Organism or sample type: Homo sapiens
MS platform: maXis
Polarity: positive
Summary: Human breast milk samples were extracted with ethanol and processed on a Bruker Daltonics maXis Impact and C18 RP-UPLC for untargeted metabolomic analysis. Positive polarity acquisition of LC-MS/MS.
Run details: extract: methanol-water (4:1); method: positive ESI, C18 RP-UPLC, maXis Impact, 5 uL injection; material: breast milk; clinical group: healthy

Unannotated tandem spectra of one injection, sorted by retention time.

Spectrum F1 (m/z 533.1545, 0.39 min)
(182.033, 19), (191.038, 45), (200.044, 22)
(261.028, 10), (263.061, 23), (272.065, 58)
(279.039, 10), (281.072, 26), (321.049, 18)
(344.084, 15), (353.091, 39), (362.095, 100)
(363.100, 13), (381.074, 7)

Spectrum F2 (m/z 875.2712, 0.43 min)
(353.094, 6), (362.097, 100), (363.099, 7)
(533.153, 11), (533.660, 5)

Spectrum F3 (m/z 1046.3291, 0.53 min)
(325.113, 8), (343.121, 7), (362.096, 100)
(363.101, 11), (365.105, 33), (533.153, 43)
(533.656, 15), (534.157, 6)

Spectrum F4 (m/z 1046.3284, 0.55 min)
(163.062, 6), (325.114, 7), (343.125, 4)
(362.098, 100), (363.100, 8), (365.108, 32)
(533.154, 55), (533.656, 13)

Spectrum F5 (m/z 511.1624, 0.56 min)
(120.079, 16), (138.055, 20), (158.021, 8)
(166.086, 13), (191.036, 9), (243.047, 6)
(261.029, 6), (264.064, 5), (272.064, 11)
(279.037, 12), (347.094, 10), (365.105, 100)
(366.116, 8), (511.166, 89)

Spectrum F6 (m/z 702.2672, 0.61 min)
(145.049, 12), (163.060, 42), (272.063, 6)
(325.112, 19), (343.121, 7), (353.095, 10)
(362.096, 100), (363.103, 6), (365.105, 25)

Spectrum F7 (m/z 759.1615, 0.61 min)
(261.027, 30), (279.042, 36), (321.049, 81)
(322.053, 9), (417.046, 24), (419.048, 14)
(435.057, 50), (437.054, 8), (441.096, 8)
(483.102, 100), (484.106, 16), (485.103, 7)
(603.145, 40), (604.156, 8)

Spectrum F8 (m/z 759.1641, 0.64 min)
(261.027, 17), (279.040, 42), (321.047, 76)
(322.049, 12), (365.122, 13), (393.059, 9)
(417.048, 41), (419.042, 8), (435.061, 52)
(437.054, 27), (483.106, 100), (484.109, 22)
(543.155, 12), (603.145, 47)

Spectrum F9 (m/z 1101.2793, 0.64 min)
(321.051, 11), (365.108, 10), (417.048, 24)
(419.049, 11), (435.060, 31), (437.054, 15)
(483.104, 23), (603.142, 100), (604.143, 18)
(605.150, 11), (723.187, 16), (759.162, 53)
(760.157, 15), (761.159, 18)

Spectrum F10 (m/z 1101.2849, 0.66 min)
(321.049, 11), (365.105, 29), (417.045, 24)
(419.046, 11), (435.059, 46), (483.103, 34)
(603.143, 100), (604.139, 16), (663.165, 14)
(723.193, 13), (759.161, 43), (760.162, 15)
(761.165, 15), (1048.415, 22)

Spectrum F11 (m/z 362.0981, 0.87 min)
(84.070, 43), (85.027, 49), (110.013, 34)
(121.035, 39), (147.030, 35), (154.950, 34)
(158.998, 47), (163.066, 36), (170.996, 53)
(189.005, 64), (191.037, 47), (261.028, 77)
(279.041, 89), (347.096, 100)

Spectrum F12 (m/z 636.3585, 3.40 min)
(110.070, 31), (183.148, 46), (205.117, 45)
(208.107, 33), (209.093, 43), (294.183, 49)
(322.178, 28), (363.208, 52), (379.178, 33)
(393.217, 35), (420.229, 100), (420.728, 77)
(448.227, 39), (468.755, 29)

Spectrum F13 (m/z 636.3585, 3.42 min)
(110.073, 58), (183.149, 100), (205.117, 63)
(208.109, 50), (211.146, 47), (252.112, 81)
(294.182, 81), (322.178, 46), (363.208, 83)
(420.229, 97), (420.734, 50), (448.230, 60)
(468.757, 63), (588.347, 42)

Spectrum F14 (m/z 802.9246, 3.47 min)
(115.087, 7), (198.122, 20), (226.119, 55)
(230.115, 7), (248.127, 7), (327.166, 21)
(345.177, 100), (346.179, 16), (356.190, 8)
(377.221, 7), (470.232, 7), (581.285, 17)
(598.299, 6), (780.425, 6)

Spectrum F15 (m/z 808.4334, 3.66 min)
(110.072, 82), (136.078, 54), (169.135, 68)
(183.150, 100), (205.120, 83), (211.144, 63)
(230.113, 85), (280.168, 58), (282.179, 67)
(427.712, 63), (448.232, 68), (476.237, 79)
(578.273, 53), (691.349, 100)

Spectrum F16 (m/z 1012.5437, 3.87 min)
(197.129, 40), (230.113, 41), (243.108, 100)
(252.108, 41), (372.151, 90), (426.233, 68)
(448.232, 48), (485.237, 62), (598.314, 58)
(637.339, 48), (644.831, 50), (735.408, 63)
(763.412, 69), (764.408, 43)

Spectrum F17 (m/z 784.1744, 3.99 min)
(110.072, 44), (136.077, 60), (183.149, 78)
(205.118, 67), (243.109, 96), (252.109, 43)
(280.167, 96), (282.180, 56), (298.177, 45)
(365.204, 58), (372.152, 100), (448.226, 52)
(485.231, 45), (729.417, 46)

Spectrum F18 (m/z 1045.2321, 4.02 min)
(169.133, 45), (197.128, 52), (243.108, 72)
(280.165, 46), (372.151, 100), (426.235, 46)
(485.237, 69), (572.329, 60), (598.319, 36)
(645.343, 38), (784.944, 62), (785.442, 38)
(862.478, 64), (863.477, 36)

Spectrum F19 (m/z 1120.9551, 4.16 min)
(199.181, 54), (227.175, 45), (426.237, 84)
(469.276, 46), (572.329, 85), (598.316, 57)
(784.940, 59), (785.446, 72), (814.968, 54)
(824.498, 62), (862.469, 54), (863.482, 51)
(895.985, 100), (1120.966, 56)

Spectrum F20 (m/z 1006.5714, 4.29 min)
(226.125, 8), (244.130, 100), (245.132, 17)
(282.184, 9), (295.177, 9), (323.171, 14)
(379.236, 7), (479.287, 8), (504.249, 18)
(505.242, 8), (552.323, 8), (646.841, 8)
(813.435, 8), (839.148, 10)

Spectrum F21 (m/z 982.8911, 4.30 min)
(147.079, 13), (183.152, 9), (204.084, 7)
(226.115, 13), (244.129, 100), (245.134, 14)
(261.121, 8), (354.175, 16), (368.238, 8)
(504.246, 48), (505.239, 14), (506.253, 12)
(938.247, 8), (979.284, 8)

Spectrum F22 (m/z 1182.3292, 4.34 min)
(185.128, 100), (204.089, 37), (298.212, 75)
(299.214, 35), (411.292, 21), (426.237, 31)
(782.435, 21), (784.941, 20), (785.441, 32)
(862.480, 29), (906.518, 25), (1008.617, 18)
(1143.649, 39), (1144.645, 36)

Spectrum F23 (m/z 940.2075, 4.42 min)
(183.150, 34), (211.146, 20), (226.116, 38)
(233.130, 56), (261.122, 100), (325.185, 14)
(326.178, 17), (354.177, 22), (376.187, 83)
(377.187, 15), (436.254, 38), (453.236, 19)
(665.387, 14), (782.458, 14)

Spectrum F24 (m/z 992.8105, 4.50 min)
(136.074, 62), (169.131, 70), (183.150, 42)
(197.129, 100), (205.118, 59), (280.167, 57)
(298.177, 37), (426.240, 40), (448.233, 67)
(509.310, 43), (572.330, 53), (608.375, 42)
(721.465, 42), (862.476, 44)

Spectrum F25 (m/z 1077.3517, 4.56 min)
(169.135, 70), (205.117, 100), (226.119, 80)
(280.166, 99), (298.178, 71), (408.227, 72)
(426.232, 84), (438.245, 55), (448.233, 57)
(572.327, 98), (572.838, 51), (729.401, 62)
(833.458, 56), (862.479, 75)

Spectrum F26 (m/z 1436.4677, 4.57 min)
(186.076, 7), (204.086, 14), (211.142, 12)
(329.146, 7), (354.172, 7), (396.236, 7)
(415.261, 7), (448.244, 7), (529.294, 10)
(862.475, 8), (863.485, 9), (1251.019, 6)
(1430.800, 8), (1436.485, 100)

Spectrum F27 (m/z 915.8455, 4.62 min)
(115.084, 13), (183.148, 13), (198.125, 22)
(211.145, 23), (226.121, 86), (243.115, 13)
(345.178, 100), (346.181, 25), (356.187, 12)
(381.242, 12), (409.240, 16), (436.251, 28)
(555.306, 21), (607.314, 17)

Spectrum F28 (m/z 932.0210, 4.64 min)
(183.149, 100), (211.144, 87), (226.117, 46)
(286.139, 38), (326.211, 72), (444.240, 36)
(484.786, 43), (485.290, 44), (507.221, 59)
(640.375, 61), (725.448, 35), (753.445, 59)
(754.444, 36), (932.021, 100)

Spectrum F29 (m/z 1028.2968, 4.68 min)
(183.149, 35), (185.128, 26), (205.121, 35)
(211.146, 30), (226.118, 100), (243.144, 33)
(323.172, 47), (354.177, 88), (453.249, 31)
(784.940, 28), (862.479, 29), (889.521, 30)
(890.018, 59), (905.494, 30)

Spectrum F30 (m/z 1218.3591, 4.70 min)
(185.129, 50), (211.145, 33), (226.118, 50)
(280.165, 42), (323.170, 58), (354.177, 60)
(408.226, 35), (426.234, 48), (572.331, 66)
(784.944, 37), (785.445, 43), (862.475, 57)
(1143.652, 100), (1144.650, 73)

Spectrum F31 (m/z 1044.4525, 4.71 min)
(183.150, 54), (185.128, 71), (211.143, 70)
(226.118, 83), (226.155, 39), (354.177, 100)
(426.238, 41), (453.244, 45), (572.322, 51)
(862.480, 47), (873.547, 37), (889.523, 45)
(890.018, 45), (1038.103, 43)

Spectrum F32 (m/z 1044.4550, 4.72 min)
(183.149, 45), (185.127, 46), (197.129, 40)
(205.117, 28), (226.120, 54), (243.144, 31)
(280.165, 49), (323.172, 46), (354.176, 100)
(453.246, 27), (572.329, 37), (784.947, 33)
(862.485, 27), (890.020, 35)

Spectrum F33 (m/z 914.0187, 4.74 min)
(110.068, 30), (183.151, 41), (185.128, 36)
(197.128, 30), (211.143, 28), (226.117, 100)
(233.130, 51), (282.182, 31), (298.209, 45)
(325.187, 42), (354.175, 65), (395.267, 33)
(620.374, 30), (873.559, 38)

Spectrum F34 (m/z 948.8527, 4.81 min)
(110.072, 27), (183.147, 32), (185.091, 42)
(211.143, 70), (226.120, 70), (268.129, 94)
(286.140, 100), (287.140, 18), (354.184, 21)
(371.231, 32), (381.221, 35), (399.220, 30)
(453.248, 19), (507.222, 38)

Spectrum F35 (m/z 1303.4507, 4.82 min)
(183.149, 39), (226.117, 100), (309.156, 35)
(323.171, 29), (327.169, 50), (355.233, 32)
(436.257, 54), (511.285, 70), (624.370, 57)
(625.378, 30), (697.365, 30), (1051.592, 89)
(1052.595, 51), (1143.654, 41)

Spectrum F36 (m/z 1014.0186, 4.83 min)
(183.149, 38), (198.124, 21), (211.143, 22)
(226.118, 100), (280.166, 17), (323.172, 29)
(327.165, 17), (354.176, 34), (355.233, 31)
(436.255, 31), (470.249, 17), (511.288, 37)
(624.369, 36), (697.371, 18)

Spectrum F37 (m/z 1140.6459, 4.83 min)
(183.149, 42), (198.126, 25), (211.143, 38)
(226.118, 100), (323.171, 50), (327.169, 33)
(354.179, 27), (355.232, 33), (436.254, 47)
(511.288, 59), (624.371, 70), (697.373, 26)
(1051.598, 71), (1052.597, 33)

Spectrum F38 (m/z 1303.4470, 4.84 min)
(183.150, 39), (211.143, 42), (226.118, 100)
(323.170, 53), (327.166, 39), (355.234, 37)
(436.254, 72), (511.285, 80), (624.369, 70)
(625.371, 38), (1051.597, 98), (1052.596, 52)
(1143.649, 52), (1144.657, 39)

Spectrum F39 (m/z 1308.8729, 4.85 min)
(183.149, 36), (211.145, 35), (226.118, 100)
(323.170, 41), (327.165, 31), (448.232, 28)
(511.284, 44), (697.370, 31), (784.945, 28)
(862.477, 27), (1051.599, 52), (1052.602, 29)
(1143.652, 46), (1144.649, 31)

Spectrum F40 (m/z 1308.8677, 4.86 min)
(183.149, 32), (211.143, 58), (226.119, 100)
(309.158, 32), (323.174, 40), (354.177, 42)
(355.235, 30), (426.232, 27), (511.290, 61)
(624.366, 34), (862.480, 33), (1051.590, 43)
(1052.605, 28), (1143.647, 54)

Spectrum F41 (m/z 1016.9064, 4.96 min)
(183.149, 43), (198.123, 24), (211.143, 56)
(226.119, 100), (257.125, 24), (323.171, 42)
(339.201, 20), (354.181, 24), (381.251, 32)
(436.249, 27), (448.233, 20), (511.283, 29)
(591.384, 26), (624.367, 20)

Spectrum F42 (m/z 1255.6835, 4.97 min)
(200.138, 11), (211.147, 27), (226.119, 44)
(294.171, 12), (323.169, 23), (327.171, 13)
(436.251, 29), (437.255, 15), (438.236, 100)
(439.240, 32), (511.281, 20), (631.368, 15)
(946.538, 11), (1190.675, 12)

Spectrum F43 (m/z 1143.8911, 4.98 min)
(183.150, 64), (211.145, 63), (226.117, 100)
(327.166, 43), (354.179, 45), (381.249, 39)
(436.253, 71), (511.291, 39), (591.388, 39)
(598.301, 39), (624.368, 52), (697.371, 51)
(1059.616, 49), (1077.606, 38)

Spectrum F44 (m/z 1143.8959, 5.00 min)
(183.148, 44), (211.144, 22), (226.117, 100)
(253.190, 23), (323.172, 37), (327.168, 22)
(339.206, 21), (381.251, 36), (436.251, 33)
(489.776, 22), (511.286, 42), (598.315, 31)
(722.423, 29), (1059.610, 32)

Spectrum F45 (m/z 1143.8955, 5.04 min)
(138.054, 21), (183.150, 35), (198.122, 39)
(211.146, 36), (226.118, 100), (226.156, 23)
(323.170, 30), (354.177, 33), (381.254, 30)
(436.256, 39), (438.242, 22), (598.296, 28)
(624.368, 30), (1059.623, 24)

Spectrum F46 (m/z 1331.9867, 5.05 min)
(226.120, 51), (231.114, 10), (323.168, 14)
(341.179, 10), (345.178, 100), (427.244, 10)
(436.254, 35), (438.316, 15), (452.284, 8)
(555.312, 38), (598.289, 8), (780.416, 29)
(781.426, 12), (782.425, 9)

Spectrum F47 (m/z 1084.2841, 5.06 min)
(169.136, 33), (183.150, 82), (198.124, 24)
(211.142, 50), (226.119, 100), (323.175, 41)
(327.166, 31), (339.203, 22), (354.175, 21)
(470.245, 29), (507.222, 22), (624.371, 20)
(697.365, 20), (729.405, 22)

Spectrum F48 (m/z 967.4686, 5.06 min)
(110.071, 16), (169.135, 16), (183.148, 46)
(199.147, 16), (211.143, 35), (226.118, 100)
(323.168, 32), (366.141, 15), (436.255, 17)
(470.242, 17), (507.224, 16), (511.291, 21)
(598.309, 26), (624.372, 29)

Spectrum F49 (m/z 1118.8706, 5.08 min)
(183.149, 34), (204.086, 17), (211.142, 30)
(226.119, 100), (226.155, 15), (345.178, 60)
(346.179, 20), (366.143, 25), (410.232, 19)
(436.255, 29), (470.241, 28), (598.301, 22)
(624.369, 15), (780.423, 18)

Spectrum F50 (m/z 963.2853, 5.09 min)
(136.075, 14), (183.149, 31), (198.124, 18)
(199.145, 14), (204.088, 16), (211.144, 37)
(226.118, 100), (227.122, 17), (323.172, 21)
(325.190, 14), (354.174, 21), (436.255, 19)
(624.376, 17), (697.372, 17)

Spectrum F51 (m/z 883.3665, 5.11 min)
(110.073, 11), (183.150, 27), (198.124, 20)
(211.144, 27), (226.118, 100), (227.121, 10)
(323.175, 12), (324.225, 11), (341.179, 16)
(436.255, 15), (470.242, 16), (507.219, 10)
(624.368, 9), (640.879, 10)

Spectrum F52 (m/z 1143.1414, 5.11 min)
(183.147, 36), (203.121, 21), (204.085, 25)
(211.145, 49), (226.119, 100), (323.171, 28)
(345.178, 31), (356.191, 23), (366.136, 29)
(436.254, 47), (511.285, 21), (598.307, 43)
(624.371, 22), (697.370, 33)

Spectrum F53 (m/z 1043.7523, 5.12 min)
(110.072, 23), (183.151, 40), (198.123, 17)
(211.145, 55), (226.119, 100), (226.157, 21)
(245.127, 18), (323.171, 45), (339.205, 17)
(354.177, 23), (436.258, 32), (511.286, 22)
(598.308, 24), (624.373, 21)

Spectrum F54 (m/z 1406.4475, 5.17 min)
(183.151, 44), (197.129, 38), (198.124, 35)
(226.117, 100), (310.210, 28), (323.172, 53)
(408.258, 43), (427.236, 33), (436.256, 74)
(487.265, 29), (511.287, 34), (624.369, 49)
(697.371, 42), (1059.634, 29)

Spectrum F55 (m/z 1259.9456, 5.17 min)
(183.149, 46), (211.144, 41), (226.118, 100)
(268.166, 25), (323.171, 26), (410.240, 24)
(436.254, 48), (440.249, 21), (453.246, 19)
(511.287, 21), (624.367, 31), (911.496, 20)
(1059.618, 19), (1143.644, 26)

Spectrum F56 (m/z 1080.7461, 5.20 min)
(169.135, 27), (183.150, 46), (211.143, 39)
(226.118, 100), (323.170, 17), (327.170, 18)
(354.175, 31), (410.239, 15), (436.252, 25)
(453.247, 27), (511.290, 17), (598.299, 16)
(624.371, 25), (1059.616, 16)

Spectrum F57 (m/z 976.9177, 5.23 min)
(115.089, 15), (169.132, 16), (183.147, 53)
(197.129, 17), (211.143, 43), (226.118, 100)
(227.120, 19), (261.124, 17), (327.166, 20)
(354.179, 23), (436.260, 29), (507.224, 16)
(566.323, 15), (624.373, 16)

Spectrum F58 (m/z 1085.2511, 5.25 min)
(183.152, 26), (198.123, 31), (211.144, 39)
(226.118, 100), (227.119, 17), (233.127, 16)
(268.164, 20), (327.164, 16), (354.175, 18)
(410.238, 18), (436.255, 26), (566.322, 19)
(598.301, 23), (624.362, 16)

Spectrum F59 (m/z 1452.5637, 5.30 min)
(169.132, 24), (183.150, 34), (211.142, 36)
(226.119, 100), (268.170, 28), (323.169, 27)
(327.166, 22), (367.229, 19), (410.237, 34)
(436.253, 46), (453.245, 18), (624.368, 30)
(911.492, 23), (1059.617, 20)

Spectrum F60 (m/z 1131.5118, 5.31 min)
(169.133, 26), (183.150, 40), (198.123, 21)
(211.144, 42), (226.118, 100), (268.170, 19)
(323.171, 22), (340.160, 19), (354.174, 15)
(367.234, 22), (410.234, 15), (436.253, 25)
(453.248, 26), (624.376, 23)

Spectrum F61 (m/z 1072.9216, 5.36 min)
(169.134, 18), (183.150, 34), (197.132, 14)
(198.121, 21), (211.144, 31), (226.118, 100)
(227.120, 21), (323.170, 16), (339.202, 16)
(354.180, 18), (367.233, 16), (436.253, 20)
(511.289, 16), (598.309, 18)

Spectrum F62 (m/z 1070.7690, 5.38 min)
(115.087, 19), (183.148, 52), (198.122, 22)
(211.142, 38), (226.120, 100), (282.188, 18)
(323.171, 24), (340.161, 27), (354.179, 31)
(410.239, 23), (436.251, 16), (453.244, 28)
(624.377, 24), (889.544, 16)

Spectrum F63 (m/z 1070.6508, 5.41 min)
(115.088, 26), (169.133, 25), (183.150, 31)
(211.144, 58), (226.119, 100), (227.121, 19)
(323.168, 27), (367.230, 20), (410.237, 25)
(436.264, 17), (453.245, 18), (480.319, 19)
(624.373, 17), (862.471, 17)

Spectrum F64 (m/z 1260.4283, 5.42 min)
(183.148, 40), (211.146, 30), (226.118, 100)
(282.181, 21), (367.235, 35), (410.237, 25)
(422.241, 20), (436.256, 30), (453.246, 26)
(480.317, 19), (566.328, 20), (624.369, 25)
(862.473, 18), (1143.641, 18)

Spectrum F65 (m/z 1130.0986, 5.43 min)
(183.150, 39), (198.124, 26), (199.142, 19)
(211.142, 36), (226.118, 100), (257.131, 18)
(268.163, 20), (327.166, 23), (340.159, 24)
(367.229, 18), (436.252, 33), (480.323, 19)
(511.289, 27), (717.428, 19)

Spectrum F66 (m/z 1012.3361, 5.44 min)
(169.096, 18), (169.135, 18), (183.149, 43)
(197.128, 16), (211.143, 24), (226.118, 100)
(268.165, 18), (327.161, 15), (354.176, 22)
(436.250, 17), (453.243, 16), (511.286, 17)
(566.335, 19), (624.369, 18)

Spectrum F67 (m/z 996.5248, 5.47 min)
(169.130, 18), (183.148, 32), (198.123, 18)
(207.116, 12), (211.143, 23), (226.118, 100)
(227.121, 13), (268.164, 23), (323.170, 13)
(327.167, 15), (340.162, 13), (410.237, 14)
(422.243, 13), (436.249, 20)

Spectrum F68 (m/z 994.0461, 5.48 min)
(115.087, 23), (169.138, 21), (183.150, 41)
(198.125, 26), (205.120, 18), (211.144, 41)
(226.118, 100), (226.156, 25), (245.126, 22)
(327.166, 19), (354.173, 18), (363.166, 28)
(436.253, 21), (453.245, 25)

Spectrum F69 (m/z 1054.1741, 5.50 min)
(115.087, 21), (169.131, 32), (183.150, 42)
(197.128, 23), (198.124, 24), (203.120, 25)
(211.143, 56), (226.117, 100), (323.169, 19)
(339.202, 20), (354.178, 29), (408.231, 20)
(436.257, 35), (624.378, 26)

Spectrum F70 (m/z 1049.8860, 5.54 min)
(169.131, 23), (183.152, 20), (198.129, 22)
(211.144, 27), (217.142, 20), (226.118, 100)
(323.168, 21), (354.180, 31), (367.234, 21)
(436.251, 19), (453.247, 20), (493.280, 20)
(511.290, 20), (624.375, 21)

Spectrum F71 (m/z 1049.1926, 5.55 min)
(101.072, 14), (169.131, 23), (183.150, 32)
(198.126, 22), (211.147, 26), (226.118, 100)
(268.163, 15), (282.183, 19), (323.171, 25)
(410.234, 14), (422.243, 15), (511.286, 15)
(624.358, 14), (911.494, 15)

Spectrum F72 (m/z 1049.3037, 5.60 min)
(183.148, 45), (197.125, 28), (198.122, 29)
(211.142, 35), (226.118, 100), (226.158, 16)
(257.126, 17), (268.164, 32), (282.185, 25)
(323.172, 19), (340.179, 19), (354.173, 26)
(436.252, 48), (566.331, 20)

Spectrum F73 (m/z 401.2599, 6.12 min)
(165.018, 4), (211.099, 17), (229.110, 11)
(230.115, 6), (247.123, 62), (249.157, 7)
(265.131, 100), (266.133, 9), (267.136, 5)
(283.145, 10), (309.181, 4)

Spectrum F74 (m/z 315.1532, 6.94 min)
(207.083, 5), (239.130, 16), (257.142, 30)
(271.101, 4), (275.153, 100), (275.324, 4)
(276.158, 10), (291.134, 5), (293.164, 40)
(295.165, 5)

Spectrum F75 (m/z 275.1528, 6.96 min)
(79.056, 1), (110.999, 1), (115.004, 1)
(163.024, 1), (172.954, 1), (181.030, 1)
(200.982, 1), (207.093, 1), (239.131, 23)
(240.131, 5), (257.145, 26), (258.139, 2)
(273.163, 2), (275.153, 100)

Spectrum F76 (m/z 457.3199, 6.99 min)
(239.133, 16), (257.143, 22), (275.153, 100)
(276.156, 14), (277.182, 4), (293.164, 37)
(311.174, 4)

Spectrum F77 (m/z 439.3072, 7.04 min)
(201.187, 4), (217.002, 6), (239.129, 11)
(240.135, 7), (257.145, 30), (266.285, 18)
(275.154, 100), (276.152, 11), (293.164, 51)
(295.017, 4), (306.954, 4), (316.187, 4)
(320.168, 4), (325.103, 4)

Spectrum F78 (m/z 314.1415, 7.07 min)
(96.036, 5), (149.059, 12), (167.986, 6)
(171.062, 5), (210.970, 7), (233.071, 6)
(239.129, 15), (243.942, 5), (257.146, 31)
(275.153, 100), (276.159, 17), (293.162, 19)
(310.144, 7), (311.172, 7)

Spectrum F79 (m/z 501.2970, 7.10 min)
(195.002, 17), (228.977, 5), (252.922, 5)
(275.151, 5), (290.937, 5), (308.947, 15)
(341.304, 43), (364.970, 6), (382.985, 5)
(443.253, 16), (461.263, 100), (462.265, 5)
(477.229, 17), (495.240, 11)

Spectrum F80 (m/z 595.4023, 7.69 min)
(317.179, 80), (318.181, 14), (335.189, 100)
(336.192, 12)

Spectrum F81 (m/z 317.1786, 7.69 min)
(111.083, 12), (146.995, 15), (165.011, 15)
(189.043, 10), (199.069, 9), (199.997, 9)
(203.057, 8), (239.099, 13), (239.134, 9)
(245.113, 14), (246.116, 10), (297.136, 25)
(305.145, 9), (317.181, 100)

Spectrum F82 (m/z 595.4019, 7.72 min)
(317.179, 88), (318.181, 15), (335.189, 100)
(336.190, 16)

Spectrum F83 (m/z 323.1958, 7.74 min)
(135.116, 6), (171.006, 6), (182.053, 6)
(205.193, 6), (209.915, 6), (267.165, 13)
(277.091, 6), (281.197, 6), (282.318, 6)
(285.176, 21), (303.183, 100), (304.195, 18)
(318.161, 7), (321.200, 27)

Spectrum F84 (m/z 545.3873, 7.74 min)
(317.180, 83), (318.182, 13), (319.180, 6)
(335.189, 100), (336.190, 17)

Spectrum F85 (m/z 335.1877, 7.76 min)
(119.018, 11), (140.986, 12), (146.975, 12)
(147.012, 14), (161.005, 14), (174.989, 32)
(187.004, 24), (189.005, 14), (225.040, 19)
(281.092, 21), (317.177, 67), (318.180, 23)
(331.135, 11), (335.190, 100)

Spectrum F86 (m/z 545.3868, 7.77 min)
(317.178, 91), (318.182, 12), (335.190, 100)
(336.193, 15), (337.199, 5)

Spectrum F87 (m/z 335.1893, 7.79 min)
(131.004, 12), (140.985, 14), (154.970, 12)
(159.009, 10), (161.012, 11), (174.987, 24)
(184.986, 10), (185.006, 13), (189.051, 11)
(194.994, 11), (237.020, 10), (317.180, 62)
(318.182, 35), (335.191, 100)

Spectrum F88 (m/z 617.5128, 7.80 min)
(177.111, 9), (184.072, 100), (280.980, 6)
(285.091, 6), (317.176, 8), (337.204, 7)
(351.187, 6), (351.963, 6), (391.977, 7)
(393.973, 13), (455.983, 6), (475.999, 6)
(540.008, 25), (617.511, 42)

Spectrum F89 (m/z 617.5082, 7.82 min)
(173.046, 4), (184.073, 100), (185.074, 11)
(313.276, 7), (317.180, 5), (335.190, 5)
(367.244, 4), (414.962, 4), (455.992, 7)
(475.997, 6), (485.172, 4), (540.013, 20)
(617.517, 32)

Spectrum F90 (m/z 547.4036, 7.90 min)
(293.179, 36), (294.184, 6), (311.190, 100)
(312.194, 7), (329.200, 82), (330.205, 10)
(335.171, 5), (545.401, 13)

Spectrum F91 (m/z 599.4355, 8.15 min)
(319.197, 27), (320.199, 5), (337.205, 100)
(338.209, 20), (355.214, 18), (356.221, 4)
